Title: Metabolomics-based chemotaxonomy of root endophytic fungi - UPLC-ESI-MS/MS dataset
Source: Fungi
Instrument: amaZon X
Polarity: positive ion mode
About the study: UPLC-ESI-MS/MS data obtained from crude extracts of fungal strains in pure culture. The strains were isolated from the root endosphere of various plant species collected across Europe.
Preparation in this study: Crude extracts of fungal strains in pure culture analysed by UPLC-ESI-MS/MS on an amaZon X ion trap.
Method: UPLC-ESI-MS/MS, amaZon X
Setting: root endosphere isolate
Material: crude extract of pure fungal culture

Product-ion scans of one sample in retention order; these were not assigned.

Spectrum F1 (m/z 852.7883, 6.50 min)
m/z  RA
398.214  22
399.180  4
560.354  4
706.460  100
707.405  44
708.373  7
815.195  4
832.153  3

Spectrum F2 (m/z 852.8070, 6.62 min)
m/z  RA
398.155  19
399.173  8
544.063  6
560.305  7
590.037  8
647.169  6
648.185  7
706.464  100
707.456  40
708.406  8
758.224  5
814.437  7
815.092  6
815.381  6
832.397  12
833.367  6
834.330  9
835.348  7

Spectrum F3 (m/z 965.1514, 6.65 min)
m/z  RA
457.071  29
476.058  19
622.321  23
742.242  36
758.337  53
759.292  32
760.285  94
761.318  21
818.605  20
850.532  100
851.532  55
852.531  20
929.518  18
944.331  27
945.149  25
945.607  32
946.207  24
947.384  29

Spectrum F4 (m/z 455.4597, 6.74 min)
m/z  RA
133.010  11
159.086  15
201.021  15
219.039  29
247.049  12
265.001  44
283.011  18
312.970  9
327.232  10
379.053  10
393.044  10
395.121  15
419.106  30
427.027  14
435.109  63
436.047  35
437.106  100
438.046  30

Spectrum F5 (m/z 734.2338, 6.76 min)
m/z  RA
419.945  90
453.869  19
459.937  19
477.681  23
478.032  100
478.918  21
493.974  41
495.059  22
496.009  22
497.038  27
510.129  43
511.955  20
528.137  26
530.119  26
696.346  20
714.364  35
715.120  28
716.105  22

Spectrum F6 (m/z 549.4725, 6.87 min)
m/z  RA
519.223  100
520.260  32
521.219  4
529.211  3
531.215  21
532.161  7

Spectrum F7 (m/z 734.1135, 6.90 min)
m/z  RA
349.904  40
391.911  50
422.967  90
446.008  40
451.936  41
480.201  42
494.053  47
495.780  43
496.025  44
534.168  43
632.227  100
673.206  39
675.248  58
689.254  49
714.240  65
715.371  45
715.518  42
716.086  61

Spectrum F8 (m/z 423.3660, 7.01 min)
m/z  RA
184.990  56
202.935  17
261.067  54
268.879  20
288.147  20
299.097  24
302.100  20
308.085  26
359.165  25
363.015  26
369.357  20
376.932  18
377.870  17
387.129  19
395.039  16
403.025  61
403.167  17
405.071  100

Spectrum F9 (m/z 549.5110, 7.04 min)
m/z  RA
519.228  100
520.250  22
521.184  4
529.177  7
531.226  38
532.247  16
533.228  12

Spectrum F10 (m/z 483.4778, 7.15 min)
m/z  RA
199.065  7
227.023  7
305.056  15
307.106  11
323.034  8
387.226  8
389.077  8
400.992  13
419.135  18
429.126  17
429.996  9
447.159  100
448.153  41
453.068  8
463.127  19
464.029  12
465.130  81
466.095  20

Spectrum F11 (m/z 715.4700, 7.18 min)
m/z  RA
457.045  14
458.863  13
475.040  18
477.117  12
493.180  68
494.183  17
635.230  18
637.326  21
655.289  47
656.385  15
668.123  24
668.288  13
695.301  34
696.213  12
696.416  11
697.380  100
698.329  44
699.453  11

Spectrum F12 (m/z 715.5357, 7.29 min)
m/z  RA
446.949  4
475.144  8
493.180  19
494.164  6
633.324  7
637.325  36
638.189  11
653.265  6
655.117  8
655.422  4
656.293  10
657.534  4
676.773  5
679.396  6
695.407  6
697.357  100
698.307  33
699.280  5
